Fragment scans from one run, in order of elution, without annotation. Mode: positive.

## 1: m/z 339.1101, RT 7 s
mz,intensity
105.033,29
149.060,4
150.987,4
163.075,16
210.992,4
215.024,7
337.106,100
339.110,4

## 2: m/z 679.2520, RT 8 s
mz,intensity
337.105,45
338.107,10
365.137,100
366.142,24
367.144,3
391.096,2

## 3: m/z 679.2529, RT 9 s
mz,intensity
337.104,52
338.108,11
365.136,100
366.140,21
367.145,3
391.087,3

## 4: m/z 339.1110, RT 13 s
mz,intensity
84.960,10
105.034,16
144.985,6
149.061,5
162.992,16
163.075,5
172.979,6
182.966,8
190.989,22
191.988,11
192.986,6
200.972,24
201.974,7
202.969,6
215.025,5
216.953,7
218.983,100
219.985,34
220.982,35
234.962,12
240.953,5
337.105,94

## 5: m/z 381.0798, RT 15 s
mz,intensity
80.949,7
149.059,5
183.053,10
203.053,48
247.039,6
381.079,100

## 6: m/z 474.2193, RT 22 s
mz,intensity
86.097,47
87.100,3
105.033,3
132.102,100
133.105,7
145.050,3
163.075,13

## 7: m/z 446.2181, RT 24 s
mz,intensity
86.097,52
87.099,4
132.102,100
133.106,7
149.060,15

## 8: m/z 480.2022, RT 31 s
mz,intensity
120.081,100
121.084,9
131.051,4
149.060,11
166.087,96
167.090,9

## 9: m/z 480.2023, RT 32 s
mz,intensity
120.081,100
121.084,9
131.049,3
149.060,10
166.086,89
167.090,10

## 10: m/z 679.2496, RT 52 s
mz,intensity
243.098,2
337.104,55
338.108,13
365.136,100
366.141,23
367.142,3

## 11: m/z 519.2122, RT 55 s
mz,intensity
144.081,3
146.060,12
159.092,5
188.071,100
189.074,12
205.098,25
206.101,3
337.107,5

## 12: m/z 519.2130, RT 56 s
mz,intensity
132.080,2
144.081,3
146.059,13
159.092,4
188.071,100
189.074,13
205.097,25

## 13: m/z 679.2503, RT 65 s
mz,intensity
337.105,57
338.107,12
365.137,100
366.139,23
367.147,4

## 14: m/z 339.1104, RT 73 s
mz,intensity
105.034,40
163.074,23
181.084,4
183.100,4
215.022,4
337.105,100

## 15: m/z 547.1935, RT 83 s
mz,intensity
233.078,12
337.105,100
338.108,19
339.116,2

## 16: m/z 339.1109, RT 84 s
mz,intensity
105.033,40
163.075,33
215.026,6
315.090,5
337.033,4
337.105,100
339.111,5

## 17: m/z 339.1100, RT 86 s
mz,intensity
105.034,35
163.077,20
215.022,6
269.082,4
315.088,6
337.105,100
339.114,6

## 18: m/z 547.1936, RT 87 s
mz,intensity
233.077,16
337.105,100
338.108,16
339.110,3

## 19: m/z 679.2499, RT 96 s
mz,intensity
337.104,59
338.108,11
365.136,100
366.140,20

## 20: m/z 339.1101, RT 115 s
mz,intensity
105.034,46
149.058,5
163.074,29
197.012,8
217.040,8
322.106,5
337.105,100

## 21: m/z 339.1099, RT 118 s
mz,intensity
105.034,26
163.075,24
215.023,11
217.040,6
285.067,5
322.102,5
337.104,100
339.113,9

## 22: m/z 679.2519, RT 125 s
mz,intensity
337.105,48
338.108,10
365.135,100
366.139,17
367.142,4

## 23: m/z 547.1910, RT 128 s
mz,intensity
233.079,14
234.081,3
337.105,100
338.108,19

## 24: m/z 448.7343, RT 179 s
mz,intensity
70.067,10
110.070,7
123.043,9
147.044,7
149.059,6
153.056,9
155.094,8
165.054,100
181.096,9
213.123,30
231.054,13
233.076,9
235.118,6
239.126,21
249.065,29
317.102,52
318.107,16
318.154,9
346.151,26
363.176,24
387.137,6
446.211,7

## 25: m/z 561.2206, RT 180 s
mz,intensity
213.043,9
231.054,37
232.058,3
249.064,73
250.067,7
267.075,3
387.132,100
388.135,18
389.137,3
405.144,5

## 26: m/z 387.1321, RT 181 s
mz,intensity
149.060,3
169.074,3
175.029,2
193.039,3
195.032,13
213.043,31
215.021,2
231.053,100
232.057,9
233.057,2
247.027,3
249.064,76
250.067,9
251.063,3
267.068,3
385.216,2
387.128,3

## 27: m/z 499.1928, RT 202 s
mz,intensity
151.039,3
158.998,3
177.007,3
181.050,54
182.054,7
199.062,4
211.077,7
237.093,3
258.085,9
267.088,21
267.157,10
268.157,3
279.141,5
285.069,3
287.079,3
301.131,5
325.095,3
337.104,9
338.114,3
353.106,6
371.112,7
499.193,100

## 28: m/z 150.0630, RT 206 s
mz,intensity
77.039,18
95.050,22
96.052,4
105.034,100
106.038,8

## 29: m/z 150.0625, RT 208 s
mz,intensity
77.038,25
95.049,20
105.036,100
106.043,5

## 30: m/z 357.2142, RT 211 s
mz,intensity
99.045,14
102.090,8
105.033,91
115.038,7
123.119,14
124.117,7
133.089,8
143.095,32
145.047,7
159.067,24
161.064,7
163.076,100
202.108,38
207.052,7
216.123,51
240.113,7
245.069,11
250.155,12
263.078,8
337.214,8
355.173,12
355.223,16

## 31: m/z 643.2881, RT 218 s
mz,intensity
199.075,2
211.075,100
212.079,17
225.090,12
237.091,4
251.106,12
252.110,2
253.085,40
254.088,7
261.127,3
267.102,4
269.117,14
275.106,8
279.138,19
280.141,4
293.117,20
294.120,4
297.148,7
311.127,83
312.131,17
313.135,2
329.139,6

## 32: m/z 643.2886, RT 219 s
mz,intensity
149.059,5
211.075,100
212.078,15
223.075,2
225.090,11
237.090,4
251.106,10
253.086,38
254.090,7
261.128,4
267.101,4
269.117,17
275.108,8
279.137,23
280.142,4
293.117,17
294.118,5
297.147,7
311.128,70
312.130,15
313.132,3
329.140,5

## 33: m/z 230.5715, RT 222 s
mz,intensity
77.039,6
95.049,10
100.990,2
105.034,100
106.037,10
117.001,2
119.000,2
137.013,2
149.059,48
150.063,8
160.991,12
163.027,5
179.002,25
180.006,2
181.038,3
197.012,49
198.015,5
215.022,74
216.026,7

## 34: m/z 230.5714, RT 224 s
mz,intensity
77.039,7
95.049,11
105.034,100
106.036,10
119.002,2
149.060,48
150.063,8
160.991,11
163.027,4
179.001,26
180.006,2
181.037,3
197.012,46
198.014,4
215.022,71
216.025,6

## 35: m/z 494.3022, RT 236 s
mz,intensity
89.061,8
105.034,14
107.049,40
133.066,6
133.087,5
149.060,6
169.060,9
178.064,100
179.064,5
187.070,18
196.075,69
207.032,14
223.066,7
225.043,26
267.055,6
267.091,5
285.064,12
335.123,19
336.148,82
337.114,6
337.150,7
355.121,32

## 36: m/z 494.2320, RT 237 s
mz,intensity
105.034,15
107.049,48
133.063,4
169.059,12
178.064,100
179.068,4
187.070,22
196.075,84
197.011,4
197.075,4
207.032,10
215.022,4
223.065,7
225.043,29
267.054,7
267.089,4
285.065,7
335.122,9
336.148,77
337.151,7
355.120,28
356.128,5

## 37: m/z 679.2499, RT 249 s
mz,intensity
337.105,43
338.108,9
365.135,100
365.192,2
366.138,16
366.203,3
367.144,4
367.208,4
369.225,5

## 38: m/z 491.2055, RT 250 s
mz,intensity
105.033,44
107.049,100
149.060,26
165.039,19
177.057,26
186.061,25
195.067,60
215.022,20
221.049,17
222.060,29
225.043,18
239.058,30
252.072,21
267.054,19
285.063,32
304.086,37
313.217,23
325.072,18
327.093,18
333.120,18
334.119,32
397.090,15

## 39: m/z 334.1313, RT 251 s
mz,intensity
105.034,28
106.037,3
107.049,21
108.052,3
133.065,10
149.060,100
150.063,11
165.038,3
215.023,3
221.047,5
225.045,2
239.059,7
311.062,3

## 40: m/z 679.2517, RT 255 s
mz,intensity
337.105,51
338.106,11
365.135,100
365.192,3
366.138,20
367.142,3

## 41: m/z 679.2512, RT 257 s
mz,intensity
335.181,3
337.105,53
338.109,8
365.136,100
366.138,22
367.141,2
367.210,2

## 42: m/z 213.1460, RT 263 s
mz,intensity
77.039,5
79.054,2
91.054,3
93.071,6
95.049,10
99.045,2
105.034,100
105.070,2
106.037,7
107.085,5
133.100,3
135.117,4
149.060,45
150.064,5
152.030,12
161.036,6
184.047,3

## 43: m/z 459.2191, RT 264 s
mz,intensity
110.070,3
125.094,2
127.041,3
149.058,3
233.078,29
234.083,2
249.146,3
251.125,3
251.161,6
291.111,4
293.062,2
315.179,3
329.079,3
397.217,13
398.221,3
399.202,10
400.202,3
456.264,3
457.240,15
459.220,100

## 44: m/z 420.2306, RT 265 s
mz,intensity
69.036,4
81.036,12
85.029,30
97.030,4
99.044,25
103.038,33
104.043,7
109.028,16
125.097,4
127.039,100
128.041,14
145.050,9
162.981,5
167.071,5
180.990,7
187.058,7
197.012,4
253.064,5
267.113,4
321.160,4
403.299,5
417.245,4

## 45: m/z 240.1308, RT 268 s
mz,intensity
77.040,4
95.049,5
105.034,100
106.037,10
163.075,23
164.078,2

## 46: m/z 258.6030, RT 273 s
mz,intensity
77.039,4
95.049,6
105.034,100
106.037,9
131.003,3
133.018,2
151.029,2
160.991,11
163.074,32
164.078,5
179.002,20
191.059,3
193.017,2
197.012,39
198.016,4
209.070,2
211.028,4
215.022,67
216.026,5
229.038,3
233.033,4

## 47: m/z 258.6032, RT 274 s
mz,intensity
77.040,2
95.049,6
105.033,100
106.037,10
131.001,2
133.018,3
160.991,8
163.075,33
164.077,5
179.001,11
191.058,2
197.011,25
209.069,2
211.028,2
215.023,41
216.027,3
229.034,3
233.033,2

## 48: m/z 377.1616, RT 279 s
mz,intensity
105.033,31
145.069,8
149.059,8
157.052,4
160.992,7
179.002,26
191.059,10
197.011,58
197.084,24
206.089,18
209.070,15
215.023,94
216.030,6
233.035,8
237.042,5
255.053,5
258.102,100
277.075,11
295.085,62
296.087,10
313.096,37
314.098,5

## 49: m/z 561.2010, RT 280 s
mz,intensity
179.002,13
197.011,23
215.023,43
233.033,7
255.050,10
261.109,26
262.111,7
277.078,10
295.087,46
296.091,11
313.096,57
314.098,12
323.079,100
323.182,8
324.081,15
341.089,71
342.097,12
353.229,18
387.204,9
406.210,7
559.287,8
559.329,10

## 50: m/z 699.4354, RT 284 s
mz,intensity
229.074,2
247.086,6
351.184,5
353.230,7
367.178,4
367.207,7
369.195,100
370.198,19
371.200,4
385.186,3
387.205,66
388.208,15
389.209,2
699.436,13

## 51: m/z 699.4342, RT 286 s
mz,intensity
247.085,12
351.182,7
353.229,24
365.152,5
367.180,23
368.218,6
369.195,100
370.201,23
371.199,11
371.236,6
373.193,9
383.178,6
385.160,11
385.189,18
386.198,5
387.206,86
388.206,14
389.222,6
401.185,11
403.197,5
697.424,7
699.433,11

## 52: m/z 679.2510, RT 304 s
mz,intensity
255.089,2
273.103,4
337.104,59
338.108,10
349.201,5
351.215,17
352.221,3
353.230,18
354.230,3
365.136,100
366.138,21
367.143,3
367.180,7
369.161,5
369.196,4
385.190,10
387.207,12
391.085,2
677.386,3

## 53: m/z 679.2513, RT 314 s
mz,intensity
335.220,7
337.104,55
337.204,3
338.110,10
349.145,2
349.197,4
351.211,8
353.098,14
353.228,3
365.135,100
365.193,3
366.138,26
367.174,8
367.212,3
368.193,2
369.196,3
371.211,2
383.173,3
385.187,4
387.202,4
677.385,2

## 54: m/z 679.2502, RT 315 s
mz,intensity
335.182,2
335.220,6
337.105,51
338.106,8
349.143,2
349.196,3
351.185,5
351.209,5
353.099,24
353.226,3
354.102,3
365.136,100
366.140,20
367.118,3
367.182,3
367.214,3
369.198,3
383.174,3
385.190,3
387.206,4

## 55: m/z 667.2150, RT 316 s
mz,intensity
227.140,3
287.164,4
335.188,3
335.221,14
336.221,4
337.105,100
338.107,16
339.116,3
351.186,11
353.100,75
353.198,6
353.231,6
354.104,13
355.104,3
369.189,5
371.213,3
489.206,4
549.237,8
609.252,13
610.250,4
622.028,5
665.380,3

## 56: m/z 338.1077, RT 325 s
mz,intensity
86.096,16
93.070,18
105.034,32
109.067,24
109.106,23
111.082,18
119.088,18
133.103,19
139.115,19
149.094,18
151.113,18
215.025,20
219.057,27
335.217,31
336.225,55
338.108,100

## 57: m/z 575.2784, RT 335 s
mz,intensity
149.060,3
223.076,12
225.089,4
233.081,4
249.090,8
250.096,4
261.110,58
262.110,10
277.121,7
295.132,5
335.218,17
336.224,4
337.105,100
338.108,17
365.136,32
366.141,8
367.174,4
385.190,8
558.270,3
573.285,4
573.355,10
575.280,12

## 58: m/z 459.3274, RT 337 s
mz,intensity
105.032,4
131.088,3
149.060,4
157.104,2
259.086,3
274.185,3
280.266,3
320.183,5
329.175,2
351.187,4
353.193,3
365.167,3
369.196,3
457.186,2
457.316,11
459.328,100

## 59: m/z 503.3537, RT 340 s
mz,intensity
107.085,2
121.102,2
149.059,2
151.112,2
153.128,2
163.074,2
163.112,2
179.001,3
247.086,2
261.111,4
305.174,2
345.206,4
351.183,2
369.201,2
385.185,2
417.154,3
435.174,3
485.276,2
487.345,2
500.182,2
501.333,13
503.354,100

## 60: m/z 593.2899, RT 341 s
mz,intensity
107.049,10
133.065,16
187.112,11
211.074,10
223.076,33
224.082,26
225.091,17
353.202,8
355.133,10
356.139,8
397.180,12
398.188,32
399.157,17
399.187,11
400.166,17
401.171,15
414.181,9
557.264,14
575.279,100
576.284,36
577.283,13
591.408,94

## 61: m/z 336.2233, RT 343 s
mz,intensity
93.072,12
105.034,34
149.060,48
149.096,16
150.064,17
151.063,23
183.066,13
195.100,31
197.012,19
215.022,39
231.091,15
247.087,22
267.054,12
294.243,25
308.257,14
317.174,12
334.218,12
336.223,100

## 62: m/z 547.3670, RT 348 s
mz,intensity
81.072,2
194.125,2
217.122,3
233.078,17
234.086,3
261.109,4
335.218,16
336.227,3
337.104,73
337.236,6
338.108,20
429.262,4
431.277,17
432.274,3
433.288,5
489.312,8
491.335,2
517.357,2
544.305,2
545.260,6
545.352,37
547.375,100

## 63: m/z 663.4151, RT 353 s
mz,intensity
229.076,7
231.091,7
247.085,23
261.101,4
269.106,6
273.100,5
285.103,7
287.118,8
303.110,4
333.173,3
335.219,15
349.199,4
351.185,25
351.211,18
352.191,4
353.200,14
369.195,100
370.197,20
371.210,23
387.206,32
388.209,6
663.413,22

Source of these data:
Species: Homo sapiens
Mass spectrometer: maXis
Study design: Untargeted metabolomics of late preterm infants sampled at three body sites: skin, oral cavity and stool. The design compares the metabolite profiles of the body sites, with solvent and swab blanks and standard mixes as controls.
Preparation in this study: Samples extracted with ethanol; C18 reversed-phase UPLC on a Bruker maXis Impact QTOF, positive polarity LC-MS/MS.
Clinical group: healthy late preterm infant
Method: C18 RP-UPLC maXis Impact positive mode
Material: oral cavity swab
